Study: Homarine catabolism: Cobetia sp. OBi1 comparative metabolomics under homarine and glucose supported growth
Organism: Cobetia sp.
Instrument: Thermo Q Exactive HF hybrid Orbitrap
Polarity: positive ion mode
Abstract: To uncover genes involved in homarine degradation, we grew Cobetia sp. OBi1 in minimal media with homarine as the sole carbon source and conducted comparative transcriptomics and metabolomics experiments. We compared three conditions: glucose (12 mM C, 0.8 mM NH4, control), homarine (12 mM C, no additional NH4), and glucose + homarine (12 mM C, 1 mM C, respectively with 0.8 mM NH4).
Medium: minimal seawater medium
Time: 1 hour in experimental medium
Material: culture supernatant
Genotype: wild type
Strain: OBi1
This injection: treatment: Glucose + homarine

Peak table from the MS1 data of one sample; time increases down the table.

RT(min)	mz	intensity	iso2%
13.13	485.065	3.1e4	-
13.13	65.027	1.9e4	-
13.16	470.941	5.3e4	-
13.16	305.990	3.7e4	-
13.16	602.882	1.7e4	-
13.18	348.051	6.9e4	-
13.18	262.939	4.1e4	-
13.18	140.071	2.4e4	-
13.18	465.986	1.9e4	-
13.18	300.929	1.7e4	-
13.20	287.992	1.3e5	-
13.20	106.087	1.1e5	-
13.20	256.264	3.2e4	-
13.20	387.939	2.6e4	-
13.20	307.024	2.5e4	-
13.20	323.001	2.3e4	-
13.20	448.959	2.0e4	-
13.20	397.399	1.9e4	-
13.20	97.065	1.8e4	-
13.20	378.904	1.8e4	-
13.20	286.958	1.7e4	-
13.21	318.939	2.9e4	-
13.23	321.103	2.2e4	-
13.23	249.103	2.2e4	-
13.23	246.243	1.8e4	-
13.26	106.053	2.2e4	-
13.27	230.085	1.8e4	-
13.29	71.061	1.5e5	-
13.30	96.958	4.2e4	-
13.30	216.096	2.8e4	-
13.30	126.078	1.8e4	-
13.32	127.062	1.6e4	-
13.35	336.327	4.7e4	-
13.35	322.911	3.5e4	-
13.35	251.985	2.2e4	-
13.35	401.888	1.8e4	-
13.35	244.933	1.7e4	-
13.37	391.961	5.6e4	19
13.37	396.395	5.1e4	-
13.37	261.076	2.0e4	-
13.37	180.109	1.9e4	-
13.37	155.982	1.8e4	-
13.37	198.001	1.6e4	-
13.40	202.922	3.9e4	-
13.40	106.053	2.0e4	-
13.41	162.929	4.0e4	-
13.41	230.917	2.3e4	-
13.41	278.904	2.1e4	-
13.41	290.976	1.9e4	-
13.41	168.946	1.7e4	-
13.43	399.892	1.8e4	-
13.43	241.111	1.7e4	-
13.45	382.877	1.8e4	-
13.46	396.917	5.4e4	-
13.49	137.108	1.7e4	-
13.49	95.045	1.7e4	-
13.51	106.053	2.2e4	-
13.51	224.946	1.8e4	-
13.56	223.946	3.1e4	-
13.56	246.243	1.7e4	-
13.57	73.077	1.0e5	-
13.57	299.155	3.3e4	-
13.57	354.337	3.1e4	-
13.57	473.265	3.1e4	-
13.57	180.895	2.3e4	-
13.57	303.903	1.8e4	-
13.57	199.931	1.6e4	-
13.59	239.923	2.8e4	-
13.60	164.921	1.1e5	-
13.60	224.979	6.2e4	-
13.60	222.950	2.6e4	-
13.60	167.155	2.0e4	-
13.60	100.040	1.8e4	-
13.62	240.957	5.1e4	-
13.62	210.930	2.7e4	-
13.63	234.186	2.4e4	-
13.63	240.143	2.0e4	-
13.65	95.050	8.2e4	-
13.65	378.905	1.8e4	-
13.65	300.929	1.7e4	-
13.65	242.223	1.6e4	-
13.66	399.347	1.9e4	-
13.66	498.856	1.7e4	-
13.68	105.045	4.4e4	-
13.68	354.052	2.6e4	-
13.68	126.055	1.8e4	-
13.70	208.935	4.6e4	-
13.70	381.038	4.1e4	-
13.70	217.007	2.4e4	-
13.71	195.026	2.4e4	-
13.71	197.017	2.1e4	-
13.71	241.111	2.0e4	-
13.71	175.054	1.7e4	-
13.71	196.013	1.7e4	-
13.73	392.288	5.0e4	-
13.73	276.976	2.8e4	-
13.73	420.878	2.1e4	-
13.73	151.097	2.0e4	-
13.74	134.967	2.7e4	-
13.74	383.400	2.3e4	-
